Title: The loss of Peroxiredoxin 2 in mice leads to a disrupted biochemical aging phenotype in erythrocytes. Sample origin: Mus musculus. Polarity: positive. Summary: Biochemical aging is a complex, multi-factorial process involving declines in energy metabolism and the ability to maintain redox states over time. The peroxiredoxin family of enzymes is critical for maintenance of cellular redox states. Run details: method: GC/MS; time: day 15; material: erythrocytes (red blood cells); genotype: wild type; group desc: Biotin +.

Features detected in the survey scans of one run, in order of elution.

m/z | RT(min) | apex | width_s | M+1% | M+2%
71.1 | 12.15 | 1.2e5 | 1 | - | -
128.2 | 12.15 | 1.2e5 | 2 | - | -
313.1 | 12.15 | 1.0e5 | 2 | - | -
144.1 | 12.15 | 8.1e4 | 2 | - | -
340.3 | 12.15 | 7.9e4 | 2 | - | -
297.4 | 12.15 | 7.7e4 | 1 | - | -
67.2 | 12.15 | 7.7e4 | 2 | - | -
149.2 | 12.15 | 7.6e4 | 2 | - | -
81.0 | 12.15 | 7.0e4 | 2 | - | -
171.2 | 12.15 | 6.7e4 | 1 | - | -
79.1 | 12.15 | 6.4e4 | 1 | - | -
131.1 | 12.16 | 3.0e5 | 1 | - | -
69.1 | 12.16 | 2.3e5 | 1 | - | -
116.0 | 12.16 | 2.2e5 | 1 | - | -
57.1 | 12.16 | 2.1e5 | 1 | - | -
72.1 | 12.16 | 1.7e5 | 1 | - | -
130.1 | 12.16 | 1.5e5 | 1 | - | -
201.3 | 12.16 | 1.1e5 | 1 | 25 | -
56.1 | 12.16 | 1.0e5 | 1 | - | -
83.1 | 12.16 | 7.3e4 | 1 | - | -
97.1 | 12.16 | 6.7e4 | 2 | - | -
116.5 | 12.16 | 2.8e5 | 2 | - | -
190.9 | 12.16 | 7.1e4 | 1 | - | -
217.2 | 12.19 | 6.8e4 | 1 | - | -
206.3 | 12.20 | 6.7e4 | 2 | - | -
193.2 | 12.21 | 7.6e4 | 2 | - | -
298.8 | 12.22 | 6.5e4 | 2 | - | -
206.6 | 12.22 | 1.7e5 | 2 | - | -
117.1 | 12.23 | 8.1e4 | 3 | - | -
205.8 | 12.23 | 7.4e4 | 1 | - | -
72.3 | 12.24 | 7.5e4 | 2 | - | -
148.2 | 12.24 | 7.9e4 | 8 | - | -
96.3 | 12.25 | 7.9e4 | 4 | - | -
133.1 | 12.26 | 9.6e4 | 1 | - | -
267.2 | 12.29 | 6.8e4 | 1 | - | -
146.4 | 12.30 | 8.5e4 | 2 | - | -
191.1 | 12.31 | 8.7e4 | 6 | - | -
95.3 | 12.34 | 7.0e4 | 4 | - | -
209.1 | 12.35 | 9.5e4 | 7 | - | -
202.9 | 12.35 | 7.0e4 | 1 | - | -
204.2 | 12.36 | 1.4e5 | 1 | - | -
148.1 | 12.36 | 7.5e4 | 1 | - | -
206.4 | 12.37 | 1.8e5 | 2 | - | -
193.2 | 12.37 | 7.6e4 | 1 | - | -
96.1 | 12.39 | 7.1e4 | 7 | - | -
72.2 | 12.41 | 8.2e4 | 3 | - | -
133.2 | 12.41 | 2.6e5 | 1 | - | -
303.4 | 12.41 | 1.9e5 | 1 | 17 | -
56.2 | 12.41 | 1.5e5 | 1 | - | -
77.1 | 12.41 | 1.2e5 | 1 | - | -
78.1 | 12.41 | 1.1e5 | 1 | - | -
117.1 | 12.41 | 1.0e5 | 1 | - | -
132.4 | 12.41 | 1.0e5 | 1 | - | -
118.2 | 12.41 | 9.9e4 | 2 | - | -
119.0 | 12.41 | 9.6e4 | 2 | - | -
205.8 | 12.41 | 8.8e4 | 3 | - | -
70.1 | 12.41 | 7.0e4 | 1 | - | -
105.1 | 12.42 | 3.1e5 | 1 | - | -
71.1 | 12.42 | 3.0e5 | 1 | - | -
104.2 | 12.42 | 2.4e5 | 1 | - | -
89.7 | 12.42 | 1.8e5 | 1 | - | -
69.1 | 12.42 | 1.5e5 | 1 | - | -
134.2 | 12.42 | 1.3e5 | 1 | - | -
65.1 | 12.42 | 9.3e4 | 1 | - | -
106.1 | 12.42 | 9.3e4 | 1 | - | -
85.2 | 12.42 | 8.8e4 | 2 | - | -
131.1 | 12.42 | 8.6e4 | 1 | - | -
83.1 | 12.42 | 7.0e4 | 2 | - | -
79.3 | 12.42 | 6.7e4 | 2 | - | -
301.3 | 12.42 | 6.4e4 | 2 | - | -
95.9 | 12.43 | 7.2e4 | 3 | - | -
146.6 | 12.44 | 1.0e5 | 2 | - | -
315.3 | 12.44 | 7.7e4 | 1 | 28 | -
340.9 | 12.45 | 8.3e4 | 4 | - | -
92.9 | 12.45 | 6.9e4 | 3 | - | -
146.1 | 12.46 | 6.5e4 | 2 | - | -
149.2 | 12.47 | 9.2e4 | 2 | - | -
221.2 | 12.47 | 1.0e5 | 1 | - | -
341.2 | 12.48 | 7.3e4 | 2 | - | -
355.1 | 12.48 | 7.3e4 | 1 | - | -
193.1 | 12.48 | 6.7e4 | 2 | - | -
148.2 | 12.48 | 7.1e4 | 4 | - | -
267.2 | 12.49 | 6.7e4 | 2 | - | -
93.2 | 12.49 | 6.3e4 | 3 | - | -
86.1 | 12.51 | 8.0e4 | 1 | - | -
191.2 | 12.51 | 1.1e5 | 2 | - | -
74.1 | 12.51 | 1.1e5 | 2 | - | -
117.1 | 12.51 | 9.9e4 | 1 | - | -
203.9 | 12.51 | 8.3e4 | 1 | - | -
206.1 | 12.51 | 1.4e5 | 1 | - | -
217.1 | 12.51 | 7.9e4 | 1 | - | -
221.2 | 12.51 | 7.4e4 | 1 | - | -
205.2 | 12.51 | 7.1e4 | 3 | - | -
72.4 | 12.52 | 1.5e5 | 3 | - | -
93.2 | 12.54 | 7.8e4 | 1 | - | -
96.1 | 12.57 | 1.0e5 | 1 | - | -
70.2 | 12.57 | 8.6e4 | 1 | - | -
265.3 | 12.57 | 7.6e4 | 2 | - | -
55.1 | 12.58 | 2.2e5 | 2 | - | -
68.9 | 12.58 | 1.6e5 | 2 | - | -
56.1 | 12.58 | 1.5e5 | 1 | - | -
97.2 | 12.58 | 1.5e5 | 2 | - | -
57.1 | 12.58 | 1.2e5 | 1 | - | -
83.1 | 12.58 | 1.1e5 | 1 | - | -
98.1 | 12.58 | 6.7e4 | 1 | - | -
54.2 | 12.58 | 6.7e4 | 2 | - | -
128.6 | 12.59 | 7.4e4 | 2 | - | -
267.1 | 12.59 | 6.4e4 | 2 | - | -
149.2 | 12.59 | 7.7e4 | 2 | - | -
79.1 | 12.59 | 3.2e5 | 1 | - | -
80.1 | 12.59 | 2.3e5 | 1 | - | -
90.9 | 12.59 | 1.8e5 | 1 | - | -
129.1 | 12.59 | 1.6e5 | 1 | 16 | -
131.0 | 12.59 | 1.5e5 | 2 | - | -
81.1 | 12.59 | 1.4e5 | 1 | - | -
77.1 | 12.59 | 1.4e5 | 2 | - | -
133.1 | 12.59 | 1.2e5 | 1 | - | -
106.0 | 12.59 | 1.1e5 | 1 | - | -
119.2 | 12.59 | 1.1e5 | 1 | - | -
121.1 | 12.59 | 1.0e5 | 1 | - | -
145.5 | 12.59 | 1.0e5 | 1 | - | -
107.1 | 12.59 | 7.5e4 | 1 | - | -
150.3 | 12.59 | 7.4e4 | 2 | - | -
92.0 | 12.59 | 7.2e4 | 1 | - | -
94.1 | 12.59 | 6.6e4 | 1 | - | -
117.1 | 12.60 | 2.2e5 | 1 | - | -
93.1 | 12.60 | 1.6e5 | 2 | - | -
67.1 | 12.60 | 1.4e5 | 2 | - | -
299.1 | 12.60 | 1.3e5 | 1 | - | -
105.1 | 12.60 | 1.3e5 | 1 | - | -
74.1 | 12.60 | 1.3e5 | 3 | - | -
95.2 | 12.60 | 1.2e5 | 1 | - | -
91.3 | 12.60 | 1.0e5 | 2 | - | -
78.2 | 12.60 | 9.4e4 | 1 | - | -
120.1 | 12.60 | 9.4e4 | 1 | - | -
135.1 | 12.60 | 7.8e4 | 2 | - | -
66.2 | 12.60 | 6.5e4 | 2 | - | -
132.1 | 12.60 | 7.0e4 | 1 | - | -
146.4 | 12.61 | 1.0e5 | 2 | - | -
191.1 | 12.61 | 9.8e4 | 6 | - | -
72.1 | 12.62 | 9.7e4 | 4 | - | -
258.3 | 12.63 | 1.5e5 | 1 | - | -
205.9 | 12.64 | 8.2e4 | 3 | - | -
221.2 | 12.64 | 7.6e4 | 1 | - | -
66.9 | 12.64 | 7.9e4 | 2 | - | -
56.2 | 12.65 | 1.1e5 | 2 | - | -
266.8 | 12.65 | 6.6e4 | 1 | - | -
327.1 | 12.66 | 6.3e4 | 1 | 34 | 22
148.1 | 12.66 | 6.6e4 | 2 | - | -
280.5 | 12.67 | 8.5e4 | 1 | - | -
146.7 | 12.69 | 9.0e4 | 3 | - | -
341.1 | 12.69 | 6.5e4 | 3 | - | -
209.1 | 12.70 | 1.1e5 | 2 | 25 | -
208.1 | 12.71 | 2.0e5 | 1 | - | -
205.3 | 12.71 | 7.4e4 | 1 | - | -
317.6 | 12.71 | 7.2e4 | 2 | - | -
95.3 | 12.71 | 7.1e4 | 2 | - | -
299.1 | 12.71 | 1.6e5 | 4 | - | -
315.3 | 12.71 | 1.3e5 | 1 | 29 | -
149.1 | 12.71 | 8.5e4 | 1 | - | -
147.1 | 12.72 | 3.2e5 | 8 | - | -
318.2 | 12.72 | 1.2e5 | 1 | 33 | 15
217.1 | 12.72 | 7.6e4 | 2 | - | -
341.2 | 12.72 | 9.2e4 | 2 | - | -
206.3 | 12.73 | 9.7e4 | 1 | - | -
282.2 | 12.75 | 7.3e4 | 3 | - | -
267.1 | 12.75 | 6.5e4 | 3 | - | -
148.2 | 12.76 | 8.6e4 | 4 | - | -
93.1 | 12.76 | 7.2e4 | 9 | - | -
66.1 | 12.76 | 7.1e4 | 1 | - | -
190.7 | 12.76 | 6.5e4 | 3 | - | -
206.2 | 12.77 | 9.5e4 | 5 | - | -
144.9 | 12.78 | 6.6e4 | 2 | - | -
193.1 | 12.80 | 7.9e4 | 3 | - | -
72.5 | 12.80 | 1.5e5 | 2 | - | -
117.0 | 12.81 | 7.2e4 | 5 | - | -
221.1 | 12.81 | 6.3e4 | 2 | - | -
191.2 | 12.82 | 9.6e4 | 1 | - | -
209.1 | 12.83 | 1.1e5 | 5 | - | -
205.2 | 12.83 | 6.9e4 | 3 | - | -
148.2 | 12.84 | 7.9e4 | 1 | - | -
72.3 | 12.84 | 1.2e5 | 1 | - | -
206.5 | 12.85 | 2.0e5 | 2 | - | -
93.1 | 12.85 | 7.0e4 | 2 | - | -
341.1 | 12.86 | 7.8e4 | 5 | - | -
76.5 | 12.86 | 6.5e4 | 2 | - | -
267.1 | 12.87 | 6.5e4 | 2 | - | -
96.0 | 12.88 | 9.5e4 | 3 | - | -
221.1 | 12.89 | 1.1e5 | 2 | - | -
355.3 | 12.89 | 8.9e4 | 1 | - | -
295.5 | 12.89 | 7.3e4 | 2 | - | -
72.2 | 12.89 | 7.7e4 | 2 | - | -
193.1 | 12.90 | 9.3e4 | 2 | - | -
133.2 | 12.90 | 6.8e4 | 3 | - | -
205.7 | 12.90 | 6.3e4 | 2 | - | -
77.1 | 12.91 | 6.7e4 | 7 | - | -
282.2 | 12.91 | 6.5e4 | 2 | - | -
267.3 | 12.92 | 7.1e4 | 1 | - | -
299.5 | 12.93 | 7.6e4 | 3 | - | -
132.9 | 12.94 | 1.1e5 | 2 | - | -
146.7 | 12.95 | 1.6e5 | 3 | - | -
77.3 | 12.95 | 7.0e4 | 2 | - | -
148.2 | 12.96 | 8.0e4 | 2 | - | -
96.0 | 12.98 | 7.7e4 | 3 | - | -
74.2 | 12.99 | 7.3e4 | 4 | - | -
190.7 | 12.99 | 9.3e4 | 1 | - | -
55.2 | 13.02 | 6.6e4 | 1 | - | -
149.1 | 13.03 | 7.7e4 | 1 | - | -
77.0 | 13.03 | 6.7e4 | 2 | - | -
191.2 | 13.06 | 1.4e5 | 2 | - | -
132.7 | 13.06 | 9.4e4 | 3 | - | -
131.1 | 13.06 | 6.9e4 | 2 | - | -
119.1 | 13.07 | 2.0e5 | 1 | - | -
78.1 | 13.07 | 1.0e5 | 1 | - | -
429.2 | 13.07 | 7.7e4 | 1 | 22 | -
120.1 | 13.07 | 6.9e4 | 1 | - | -
79.2 | 13.07 | 6.8e4 | 1 | - | -
54.2 | 13.07 | 6.4e4 | 2 | - | -
71.1 | 13.07 | 3.0e5 | 1 | - | -
90.1 | 13.07 | 2.9e5 | 1 | - | -
104.1 | 13.07 | 2.5e5 | 1 | - | -
56.2 | 13.07 | 1.6e5 | 1 | - | -
85.2 | 13.07 | 1.5e5 | 1 | - | -
69.0 | 13.07 | 1.4e5 | 2 | - | -
117.1 | 13.07 | 1.3e5 | 1 | - | -
70.2 | 13.07 | 1.3e5 | 1 | - | -
65.1 | 13.07 | 1.2e5 | 1 | - | -
77.1 | 13.07 | 1.2e5 | 3 | - | -
328.0 | 13.07 | 1.1e5 | 2 | - | -
134.2 | 13.07 | 9.8e4 | 1 | - | -
106.0 | 13.07 | 9.3e4 | 1 | - | -
329.4 | 13.07 | 8.6e4 | 1 | - | -
205.7 | 13.07 | 8.2e4 | 2 | - | -
148.5 | 13.07 | 7.3e4 | 2 | - | -
82.9 | 13.07 | 7.0e4 | 2 | - | -
67.1 | 13.07 | 6.4e4 | 2 | - | -
96.1 | 13.07 | 1.1e5 | 1 | - | -
97.2 | 13.07 | 7.1e4 | 2 | - | -
282.5 | 13.08 | 6.5e4 | 2 | - | -
298.8 | 13.08 | 6.3e4 | 1 | - | -
299.2 | 13.08 | 9.5e4 | 2 | - | -
221.2 | 13.09 | 8.9e4 | 4 | - | -
135.3 | 13.09 | 6.7e4 | 2 | - | -
372.3 | 13.10 | 1.2e5 | 1 | 32 | -
206.3 | 13.10 | 1.1e5 | 4 | - | -
69.2 | 13.11 | 1.0e5 | 1 | - | -
71.2 | 13.11 | 9.0e4 | 3 | - | -
149.1 | 13.11 | 2.4e5 | 1 | 15 | -
57.2 | 13.11 | 1.0e5 | 1 | - | -
71.0 | 13.12 | 1.3e5 | 2 | - | -
147.9 | 13.12 | 7.7e4 | 2 | - | -
148.5 | 13.12 | 6.7e4 | 2 | - | -
146.8 | 13.13 | 1.8e5 | 2 | - | -
206.3 | 13.14 | 1.4e5 | 2 | - | -
76.9 | 13.14 | 9.1e4 | 1 | - | -
132.3 | 13.14 | 6.4e4 | 1 | - | -
96.1 | 13.15 | 9.0e4 | 2 | - | -
253.1 | 13.15 | 7.4e4 | 1 | - | -
341.2 | 13.15 | 8.6e4 | 2 | - | -
299.3 | 13.16 | 9.7e4 | 3 | - | -
205.2 | 13.16 | 7.6e4 | 2 | - | -
131.1 | 13.17 | 8.3e4 | 1 | - | -
146.4 | 13.17 | 7.7e4 | 3 | - | -
91.0 | 13.17 | 7.6e4 | 2 | - | -
129.1 | 13.17 | 6.9e4 | 2 | - | -
148.1 | 13.17 | 7.2e4 | 4 | - | -
66.2 | 13.17 | 6.4e4 | 2 | - | -
76.4 | 13.17 | 6.3e4 | 1 | - | -
117.1 | 13.17 | 9.2e4 | 2 | - | -
133.2 | 13.18 | 8.7e4 | 4 | - | -
190.8 | 13.18 | 7.0e4 | 2 | - | -
93.1 | 13.18 | 8.8e4 | 3 | - | -
267.2 | 13.18 | 7.0e4 | 1 | - | -
147.0 | 13.19 | 2.3e5 | 2 | - | -
193.1 | 13.19 | 1.1e5 | 1 | - | -
282.9 | 13.19 | 9.3e4 | 1 | - | -
77.2 | 13.19 | 8.4e4 | 2 | - | -
67.1 | 13.20 | 7.1e4 | 1 | - | -
221.0 | 13.20 | 8.0e4 | 1 | - | -
55.1 | 13.21 | 8.9e4 | 2 | - | -
342.1 | 13.22 | 6.4e4 | 1 | - | -
220.7 | 13.23 | 8.3e4 | 3 | - | -
315.2 | 13.23 | 6.8e4 | 1 | 36 | -
341.0 | 13.25 | 9.6e4 | 7 | - | -
311.2 | 13.26 | 8.7e4 | 5 | - | -
221.2 | 13.26 | 2.0e5 | 1 | - | -
355.1 | 13.26 | 1.0e5 | 2 | - | -
149.1 | 13.27 | 6.4e4 | 2 | - | -
205.4 | 13.27 | 7.9e4 | 1 | - | -
135.2 | 13.30 | 7.0e4 | 1 | - | -
265.1 | 13.31 | 8.3e4 | 1 | - | -
95.1 | 13.31 | 8.3e4 | 2 | - | -
93.0 | 13.32 | 6.4e4 | 7 | - | -
206.4 | 13.32 | 1.5e5 | 3 | - | -
341.4 | 13.33 | 9.3e4 | 3 | - | -
135.2 | 13.33 | 6.6e4 | 2 | - | -
283.1 | 13.33 | 8.7e4 | 1 | 33 | -
96.2 | 13.33 | 8.4e4 | 3 | - | -
299.1 | 13.34 | 1.4e5 | 2 | - | -
355.3 | 13.35 | 7.4e4 | 1 | - | -
96.3 | 13.35 | 6.4e4 | 1 | - | -
191.1 | 13.37 | 1.8e5 | 2 | - | -
273.3 | 13.37 | 1.0e5 | 2 | - | -
267.0 | 13.37 | 7.6e4 | 1 | - | -
132.1 | 13.37 | 1.0e5 | 2 | - | -
147.9 | 13.37 | 8.7e4 | 2 | - | -
156.2 | 13.37 | 8.0e4 | 2 | - | -
548.1 | 13.37 | 6.8e4 | 2 | - | -
317.3 | 13.37 | 6.5e4 | 2 | - | -
72.2 | 13.37 | 1.8e5 | 1 | - | -
186.2 | 13.37 | 9.9e4 | 1 | - | -
55.1 | 13.37 | 8.9e4 | 3 | - | -
148.2 | 13.37 | 8.9e4 | 3 | - | -
77.0 | 13.37 | 8.1e4 | 3 | - | -
218.3 | 13.37 | 8.1e4 | 1 | - | -
204.1 | 13.38 | 6.5e4 | 1 | - | -
96.1 | 13.39 | 1.3e5 | 4 | - | -
195.0 | 13.40 | 7.6e4 | 1 | - | -
282.0 | 13.40 | 8.7e4 | 2 | - | -
95.1 | 13.40 | 6.3e4 | 3 | - | -
72.6 | 13.40 | 2.6e5 | 1 | - | -
282.2 | 13.40 | 7.8e4 | 3 | - | -
311.2 | 13.41 | 1.7e5 | 2 | - | -
267.1 | 13.41 | 8.3e4 | 6 | - | -
69.2 | 13.41 | 7.4e4 | 5 | - | -
311.3 | 13.42 | 1.7e5 | 5 | - | -
324.6 | 13.43 | 7.5e4 | 2 | - | -
341.2 | 13.44 | 1.2e5 | 2 | - | -
340.9 | 13.45 | 9.0e4 | 2 | - | -
93.1 | 13.45 | 7.2e4 | 3 | - | -
77.0 | 13.45 | 6.9e4 | 10 | - | -
133.2 | 13.46 | 1.1e5 | 5 | - | -
299.2 | 13.47 | 8.9e4 | 4 | - | -
148.2 | 13.47 | 8.1e4 | 2 | - | -
149.1 | 13.49 | 7.3e4 | 5 | - | -
205.5 | 13.50 | 9.6e4 | 1 | - | -
59.2 | 13.51 | 6.4e4 | 1 | - | -
311.4 | 13.51 | 6.6e4 | 1 | - | -
55.1 | 13.52 | 6.3e4 | 2 | - | -
72.4 | 13.52 | 2.4e5 | 2 | - | -
93.1 | 13.52 | 6.9e4 | 2 | - | -
205.0 | 13.53 | 8.4e4 | 2 | - | -
355.1 | 13.54 | 8.2e4 | 1 | - | -
267.2 | 13.54 | 9.5e4 | 2 | - | -
221.0 | 13.54 | 7.7e4 | 2 | - | -
206.4 | 13.55 | 2.1e5 | 2 | - | -
148.0 | 13.55 | 8.0e4 | 6 | - | -
342.0 | 13.55 | 7.9e4 | 2 | - | -
93.1 | 13.55 | 7.2e4 | 1 | - | -
340.4 | 13.56 | 8.8e4 | 1 | - | -
327.1 | 13.57 | 6.6e4 | 2 | - | -
283.1 | 13.59 | 9.7e4 | 5 | 28 | -
221.2 | 13.60 | 1.1e5 | 1 | - | -
355.1 | 13.60 | 1.1e5 | 1 | - | -
343.1 | 13.60 | 8.4e4 | 2 | - | -
96.5 | 13.60 | 6.8e4 | 3 | - | -
280.6 | 13.61 | 1.2e5 | 3 | - | -
148.3 | 13.61 | 7.2e4 | 2 | - | -
204.9 | 13.61 | 1.2e5 | 2 | - | -
72.4 | 13.62 | 2.2e5 | 1 | - | -
203.2 | 13.62 | 2.1e5 | 1 | - | -
146.2 | 13.62 | 1.3e5 | 1 | - | -
204.3 | 13.62 | 8.8e4 | 2 | - | -
190.6 | 13.62 | 8.3e4 | 4 | - | -
74.4 | 13.63 | 8.0e4 | 2 | - | -
96.1 | 13.64 | 9.4e4 | 2 | - | -
265.1 | 13.64 | 8.4e4 | 2 | - | -
55.1 | 13.66 | 7.1e4 | 3 | - | -
327.1 | 13.68 | 8.3e4 | 4 | - | -
93.0 | 13.68 | 7.9e4 | 1 | - | -
340.6 | 13.69 | 1.4e5 | 2 | - | -
205.3 | 13.69 | 9.1e4 | 3 | - | -
315.2 | 13.69 | 7.9e4 | 2 | - | -
377.2 | 13.70 | 1.2e5 | 1 | - | -
59.2 | 13.71 | 6.6e4 | 1 | - | -
72.0 | 13.71 | 9.7e4 | 2 | - | -
355.2 | 13.71 | 9.4e4 | 1 | - | -
192.2 | 13.73 | 7.1e4 | 9 | - | -
93.0 | 13.73 | 6.7e4 | 1 | - | -
193.3 | 13.74 | 8.1e4 | 3 | - | -
280.6 | 13.74 | 1.5e5 | 1 | - | -
299.1 | 13.74 | 1.1e5 | 3 | - | -
325.1 | 13.74 | 9.4e4 | 1 | - | -
355.0 | 13.75 | 6.4e4 | 4 | - | -
206.4 | 13.76 | 1.9e5 | 4 | - | -
341.3 | 13.77 | 1.2e5 | 2 | - | -
176.7 | 13.77 | 7.3e4 | 1 | - | -
71.2 | 13.77 | 6.7e4 | 4 | - | -
340.6 | 13.78 | 6.8e4 | 2 | - | -
55.2 | 13.79 | 7.9e4 | 2 | - | -
266.9 | 13.79 | 7.7e4 | 3 | - | -
95.6 | 13.79 | 7.2e4 | 2 | - | -
280.6 | 13.80 | 9.7e4 | 3 | - | -
211.2 | 13.80 | 6.6e4 | 2 | - | -
96.7 | 13.81 | 6.8e4 | 2 | - | -
311.3 | 13.81 | 7.8e4 | 3 | - | -
72.3 | 13.82 | 2.1e5 | 5 | - | -
283.0 | 13.82 | 1.1e5 | 3 | 30 | -
133.0 | 13.83 | 1.3e5 | 3 | - | -
148.1 | 13.83 | 9.3e4 | 3 | - | -
